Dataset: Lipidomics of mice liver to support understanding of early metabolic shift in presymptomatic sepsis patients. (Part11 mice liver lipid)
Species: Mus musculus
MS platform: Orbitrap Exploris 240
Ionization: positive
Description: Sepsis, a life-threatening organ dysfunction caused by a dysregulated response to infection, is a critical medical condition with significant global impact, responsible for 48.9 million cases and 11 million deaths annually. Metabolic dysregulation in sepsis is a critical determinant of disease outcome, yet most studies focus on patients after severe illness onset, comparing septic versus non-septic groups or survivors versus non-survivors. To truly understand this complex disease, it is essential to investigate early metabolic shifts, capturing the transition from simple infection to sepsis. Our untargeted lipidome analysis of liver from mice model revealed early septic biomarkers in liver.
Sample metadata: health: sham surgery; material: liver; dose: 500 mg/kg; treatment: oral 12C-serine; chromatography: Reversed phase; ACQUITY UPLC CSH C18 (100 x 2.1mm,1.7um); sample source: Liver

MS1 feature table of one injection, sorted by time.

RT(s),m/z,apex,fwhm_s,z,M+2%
751,920.329,1.9e6,10,1,-
751,662.572,1.7e6,10,1,14
751,948.361,1.1e6,10,1,-
751,923.329,7.2e5,10,1,25
751,1073.235,3.2e5,12,1,-
751,940.284,2.1e5,10,-,-
751,313.274,2.0e5,11,-,-
752,635.544,2.1e6,12,1,7
752,812.672,1.1e6,14,1,-
752,810.599,8.4e5,16,1,-
752,1100.266,3.1e5,13,-,-
752,919.310,2.7e5,11,-,-
752,815.213,2.3e5,9,-,-
752,355.070,2.0e5,4,-,-
753,1101.266,3.7e5,12,1,58
753,677.591,3.5e5,12,-,-
753,922.329,1.2e6,10,-,-
753,950.360,8.7e5,11,1,27
753,758.569,3.1e5,18,1,-
753,203.086,2.7e5,14,-,-
753,1075.234,2.0e5,9,-,-
754,202.078,1.2e6,16,-,-
754,826.632,4.7e5,13,1,-
755,872.569,2.2e5,15,1,-
756,785.653,7.3e5,14,1,-
758,964.301,6.3e5,11,1,74
760,686.572,2.7e5,12,-,-
763,1029.283,3.1e5,13,-,-
764,1026.283,6.1e5,13,1,-
764,990.190,2.6e5,9,-,-
764,989.187,2.0e5,9,-,-
765,1007.165,4.1e5,13,1,37
765,991.185,2.8e5,12,1,-
766,741.195,3.2e5,11,1,53
766,1040.299,1.9e6,13,1,92
766,1017.265,2.4e5,11,-,-
767,660.556,1.6e6,17,1,-
767,688.587,4.6e5,18,1,-
767,818.279,3.8e5,12,1,49
767,632.474,1.9e5,14,1,-
768,665.511,1.2e6,17,1,13
768,681.485,8.7e5,19,-,-
768,616.499,3.0e5,12,1,-
768,796.585,6.2e5,12,1,-
769,718.295,3.5e5,11,-,-
770,682.488,3.6e5,17,1,-
774,566.551,3.1e5,13,1,-
774,588.533,1.9e5,13,-,-
780,864.648,4.9e5,20,-,-
782,1005.167,6.0e5,8,1,93
782,990.186,4.9e5,7,-,-
782,538.519,1.9e5,7,1,-
782,991.187,5.7e5,7,1,32
782,989.188,4.7e5,7,-,-
783,1072.234,7.3e5,6,1,86
783,786.602,3.9e5,9,1,-
783,865.651,2.7e5,18,-,-
784,1026.282,7.8e5,8,1,87
784,967.211,3.4e5,8,-,-
784,686.572,3.3e5,11,-,-
784,990.239,2.5e5,7,-,-
784,731.039,2.0e5,3,-,-
784,1049.207,2.7e5,5,-,-
784,1086.248,1.9e5,7,-,-
784,1089.249,1.9e5,3,1,-
785,908.238,9.8e5,6,1,80
785,968.210,4.7e5,7,1,59
786,745.455,5.3e5,5,-,-
786,1118.225,2.8e5,5,-,-
786,556.442,2.7e5,8,-,-
786,809.593,2.3e5,5,-,-
786,767.313,2.2e5,4,-,-
786,1061.255,2.1e5,6,-,-
786,804.490,2.0e5,10,-,-
786,770.230,1.9e5,5,-,-
786,666.603,1.7e6,4,1,12
786,682.578,2.7e5,3,-,-
786,1162.285,2.4e5,6,-,-
786,1164.283,2.4e5,6,-,-
786,658.511,2.2e5,5,-,-
786,558.422,2.0e5,11,-,-
786,1120.224,2.0e5,3,-,-
787,575.503,2.0e6,5,1,9
787,313.274,1.5e6,5,1,-
787,337.274,1.2e6,5,1,-
787,593.514,1.1e6,5,1,-
787,677.466,9.7e5,5,1,-
787,1190.316,6.1e5,5,-,-
787,835.258,6.1e5,3,1,-
787,683.483,5.4e5,5,1,-
787,1193.315,5.0e5,5,1,-
787,1255.188,3.7e5,3,-,-
787,704.516,3.7e5,3,-,-
787,624.557,2.9e5,5,-,-
787,751.554,2.8e5,3,-,-
787,661.493,2.8e5,5,-,-
787,710.393,2.4e5,5,-,-
787,1001.286,2.3e5,6,-,-
787,757.554,2.2e5,5,-,-
788,834.257,6.6e5,4,-,-
788,745.547,3.8e5,4,-,-
788,781.823,3.4e5,4,-,-
788,822.600,3.2e5,5,-,-
788,830.606,2.9e5,4,-,-
788,724.534,2.6e5,5,-,-
788,1312.249,2.4e5,4,-,-
788,802.285,9.4e5,4,-,-
788,750.802,6.4e5,3,-,-
788,804.285,5.8e5,4,-,-
788,832.611,4.9e5,3,-,-
788,762.225,4.6e5,3,-,-
788,526.432,4.4e5,5,-,-
788,998.291,4.3e5,6,1,-
788,396.332,2.5e5,5,-,-
789,651.145,9.9e5,4,1,-
789,438.379,4.4e5,7,-,-
789,801.588,1.5e6,7,-,-
790,840.648,2.0e6,6,1,-
790,798.589,1.4e6,6,-,-
790,709.515,1.4e6,8,-,-
791,1093.236,2.6e6,4,1,81
791,1037.269,2.5e6,4,1,-
791,746.569,2.5e6,5,-,-
791,765.189,2.5e6,3,-,-
791,355.070,2.3e6,4,1,-
791,299.062,2.1e6,5,-,-
791,759.564,1.7e6,6,-,-
791,285.010,1.6e6,4,-,-
791,810.598,1.5e6,11,-,-
791,791.083,1.2e6,5,-,-
791,268.331,1.2e6,3,-,-
791,227.451,1.1e6,4,-,-
791,268.581,1.0e6,4,-,-
791,225.043,9.9e5,3,-,-
791,755.554,9.8e5,5,-,-
791,371.101,9.3e5,5,-,-
791,798.926,7.8e5,7,-,-
791,732.541,6.6e5,11,-,-
791,359.028,2.7e6,4,-,-
791,792.584,2.6e6,4,-,-
791,1135.254,2.0e6,5,-,-
791,784.576,1.7e6,6,2,-
791,601.519,1.3e6,6,-,-
791,790.954,1.3e6,3,-,-
791,268.978,1.2e6,5,-,-
791,787.077,1.2e6,6,-,-
791,805.592,1.1e6,3,-,-
791,774.567,1.1e6,10,-,-
791,785.454,1.0e6,6,-,-
791,268.081,1.0e6,3,-,-
791,819.602,9.7e5,6,-,-
791,739.548,6.3e5,13,-,-
792,1136.252,2.5e6,5,1,-
792,836.615,2.2e6,6,1,-
792,812.596,2.0e6,3,-,-
792,1028.284,1.9e6,3,-,-
792,823.604,1.6e6,5,-,-
792,703.483,1.6e6,3,-,-
792,781.576,1.4e6,6,-,-
792,285.221,1.1e6,4,-,-
792,769.070,9.5e5,5,-,-
792,829.607,8.0e5,7,-,-
792,1191.318,7.3e5,8,-,-
793,1026.283,2.3e6,5,-,-
793,1060.255,2.0e6,3,1,-
793,619.530,2.0e6,4,-,-
793,1059.259,1.9e6,4,-,-
793,876.305,1.8e6,3,1,-
793,812.469,1.3e6,3,-,-
793,618.582,1.3e6,4,1,-
793,757.559,1.1e6,5,2,-
793,747.571,8.9e5,6,-,-
793,337.274,7.3e5,3,-,-
793,743.547,1.2e6,7,-,-
793,602.522,1.0e6,3,-,-
793,772.582,9.8e5,5,-,-
793,832.611,9.7e5,8,-,-
793,789.080,8.8e5,5,-,-
793,811.603,7.4e5,9,-,-
793,761.445,7.1e5,9,-,-
793,724.201,6.9e5,4,-,-
793,640.564,5.2e5,5,-,-
794,624.237,1.8e6,5,1,46
794,692.619,1.0e6,3,-,-
794,753.557,8.8e5,8,-,-
794,730.540,7.8e5,12,-,-
794,819.476,5.2e5,5,-,-
795,834.614,1.2e6,5,-,-
795,803.589,1.2e6,5,-,-
795,756.560,1.1e6,6,-,-
795,796.086,1.0e6,5,-,-
795,834.256,1.0e6,3,-,-
795,835.258,9.2e5,3,1,-
795,814.223,8.5e5,3,-,-
795,750.555,8.1e5,12,-,-
795,827.107,7.4e5,5,-,-
795,748.442,7.1e5,8,-,-
795,763.440,6.7e5,4,-,-
795,794.084,6.7e5,7,-,-
795,740.218,6.5e5,5,-,-
795,1125.833,5.1e5,5,-,-
795,869.645,4.4e5,11,-,-
795,803.215,4.3e5,7,-,-
795,776.076,7.8e5,5,2,-
795,828.608,6.3e5,8,2,-
795,779.699,6.0e5,6,-,-
795,741.993,5.4e5,5,-,-
795,816.100,4.8e5,11,-,-
795,784.243,4.7e5,5,-,-
795,841.614,3.9e5,6,-,-
796,790.456,7.6e5,6,-,-
796,808.969,6.9e5,5,-,-
796,823.355,6.3e5,8,-,-
796,863.635,6.2e5,9,-,-
796,770.567,5.6e5,9,3,-
796,825.230,5.5e5,5,-,-
796,837.865,5.4e5,7,-,-
796,1140.595,5.2e5,8,-,-
796,760.003,4.9e5,5,-,-
796,765.065,4.9e5,3,-,-
796,796.334,4.7e5,4,-,-
796,754.670,4.6e5,11,-,-
796,823.729,4.5e5,6,-,-
796,830.735,4.5e5,3,-,-
796,777.828,4.4e5,5,-,-
796,805.341,4.1e5,6,-,-
796,1140.344,3.7e5,5,-,-
796,848.997,3.7e5,3,-,-
797,536.613,2.3e6,4,1,-
797,775.254,2.0e6,4,-,-
797,776.251,1.7e6,4,1,-
797,772.572,1.0e6,5,-,-
797,1298.343,9.0e5,3,1,-
797,803.472,7.7e5,7,-,-
797,779.243,7.1e5,8,-,-
797,756.444,7.0e5,8,-,-
797,835.990,6.8e5,10,-,-
797,761.343,6.7e5,6,-,-
797,797.714,6.4e5,7,-,-
797,848.621,5.6e5,6,-,-
797,774.352,5.6e5,7,-,-
797,850.499,5.5e5,6,-,-
797,810.969,5.4e5,5,-,-
797,854.627,5.3e5,5,-,-
797,815.976,5.2e5,5,-,-
797,735.542,5.0e5,5,-,-
797,841.494,4.8e5,7,-,-
797,787.462,4.8e5,4,-,-
797,1154.854,4.4e5,6,-,-
797,764.781,4.3e5,7,-,-
797,1096.810,3.9e5,4,-,-
797,879.648,3.7e5,7,-,-
797,836.366,3.4e5,5,-,-
797,744.885,3.2e5,6,-,-
797,774.253,2.5e6,4,-,-
797,773.653,1.8e6,5,1,-
797,849.600,1.3e6,5,1,-
797,822.602,9.9e5,5,-,-
797,790.582,9.4e5,7,-,-
797,872.679,8.4e5,5,1,-
797,805.095,8.0e5,8,-,-
797,793.916,7.1e5,5,-,-
797,766.569,7.0e5,7,-,-
797,818.563,6.7e5,3,-,-
797,753.222,6.2e5,6,-,-
797,810.721,6.2e5,6,-,-
797,767.567,5.9e5,10,3,-
797,751.776,5.6e5,7,-,-
797,771.123,5.6e5,6,-,-
797,756.668,5.5e5,6,-,-
797,844.996,5.4e5,4,-,-
797,758.568,5.3e5,10,-,-
797,832.362,5.3e5,6,-,-
797,1296.344,5.3e5,3,1,-
797,758.114,5.0e5,5,-,-
797,817.855,4.8e5,3,-,-
797,784.132,4.7e5,6,-,-
797,738.768,4.7e5,6,-,-
797,792.139,4.7e5,7,-,-
797,763.228,4.4e5,5,-,-
797,801.716,4.4e5,5,-,-
797,846.623,4.3e5,3,-,-
797,839.741,4.2e5,5,-,-
797,1155.106,4.0e5,5,-,-
797,850.377,3.7e5,5,2,-
797,965.711,3.6e5,5,-,-
798,844.647,2.0e6,6,1,-
798,748.552,1.2e6,6,-,-
798,900.708,1.2e6,5,1,-
798,777.575,9.2e5,8,-,-
798,806.600,8.2e5,8,-,-
798,771.012,7.3e5,7,-,-
798,763.007,7.1e5,4,-,-
798,777.686,7.0e5,4,-,-
798,780.796,6.2e5,5,-,-
798,927.689,5.8e5,7,-,-
798,806.717,5.8e5,5,-,-
798,886.694,5.6e5,4,-,-
798,817.724,5.5e5,5,-,-
798,780.907,5.5e5,6,-,-
798,746.552,5.5e5,9,-,-
798,768.009,5.4e5,5,-,-
798,665.512,5.3e5,3,-,-
798,1223.328,5.3e5,7,1,-
798,865.575,5.2e5,5,1,-
798,795.473,5.1e5,4,-,-
798,837.741,5.0e5,3,-,-
798,755.002,4.9e5,6,-,-
798,843.243,4.7e5,5,-,-
798,787.246,4.6e5,8,-,-
798,808.260,4.4e5,7,-,-
798,890.655,4.4e5,11,-,-
798,741.881,4.1e5,5,-,-
798,798.807,3.7e5,5,-,-
798,845.244,3.4e5,4,-,-
798,927.291,3.0e5,7,-,-
798,452.395,2.8e5,7,-,-
799,766.234,1.1e6,5,-,-
799,759.671,7.5e5,8,-,-
799,814.099,7.1e5,9,-,-
799,779.128,6.7e5,7,3,-
799,772.679,5.6e5,5,-,-
799,826.984,5.6e5,7,-,-
799,759.895,5.6e5,8,-,-
799,761.226,5.5e5,10,-,-
799,839.618,5.4e5,10,-,-
799,832.490,5.2e5,10,-,-
799,794.336,5.2e5,3,-,-
799,795.364,5.0e5,5,-,-
799,788.914,5.0e5,8,-,-
799,779.018,4.8e5,7,-,-
799,1169.363,4.8e5,6,-,-
799,764.673,4.8e5,6,-,-
799,800.037,4.7e5,3,-,-
799,758.004,4.7e5,7,-,-
799,759.451,4.6e5,8,-,-
799,766.009,4.5e5,9,-,-
799,819.726,4.5e5,3,-,-
799,814.349,4.3e5,5,-,-
799,772.902,4.3e5,5,-,-
799,748.662,4.1e5,3,-,-
799,939.098,4.0e5,6,-,-
799,881.649,3.4e5,9,-,-
799,904.669,2.8e5,9,-,-
799,774.459,7.6e5,4,-,-
799,790.470,6.8e5,4,-,-
799,793.697,6.2e5,5,-,-
799,777.459,6.2e5,7,-,-
799,826.859,6.1e5,7,-,-
799,750.110,5.8e5,5,-,-
799,778.910,5.7e5,11,-,-
799,772.459,5.6e5,5,3,-
799,783.910,5.4e5,8,-,-
799,813.041,5.4e5,3,-,-
799,787.022,5.3e5,6,-,-
799,798.476,5.2e5,3,-,-
799,761.119,5.2e5,5,-,-
799,808.039,4.7e5,3,-,-
799,950.705,4.5e5,8,-,-
799,834.117,4.5e5,12,-,-
799,848.511,4.4e5,8,-,-
799,745.106,4.3e5,7,-,-
799,813.974,4.1e5,7,-,-
799,803.260,3.9e5,5,-,-
799,775.791,3.9e5,5,-,-
799,756.339,3.6e5,5,-,-
799,815.850,3.5e5,7,-,-
799,852.125,3.5e5,4,2,-
799,1024.262,3.0e5,5,-,-
799,915.678,2.6e5,8,-,-
800,767.676,7.8e5,7,-,-
800,780.686,7.8e5,5,-,-
800,769.235,6.2e5,5,-,-
800,775.573,6.1e5,12,3,-
800,782.356,6.0e5,3,-,-
800,644.598,5.8e5,3,-,-
800,787.136,5.4e5,5,-,-
800,769.346,5.2e5,7,-,-
800,800.255,5.0e5,7,-,-
800,791.918,5.0e5,5,-,-
800,764.453,4.7e5,5,-,-
800,769.455,4.7e5,7,-,-
800,792.028,4.6e5,7,-,-
800,368.425,4.1e5,19,-,-
800,765.900,4.1e5,8,-,-
800,825.940,4.0e5,3,-,-
800,814.939,3.8e5,6,-,-
800,809.596,3.8e5,5,3,-
800,1184.125,3.4e5,8,-,-
800,610.540,1.0e6,5,-,-
800,795.258,7.4e5,8,-,-
800,691.528,6.2e5,3,-,-
800,762.563,5.5e5,2,-,-
800,605.585,5.4e5,3,-,-
800,767.788,5.0e5,7,-,-
800,784.020,5.0e5,7,-,-
800,804.704,4.9e5,5,-,-
800,962.316,4.8e5,6,-,-
800,626.514,4.4e5,3,-,-
800,785.247,4.4e5,5,3,-
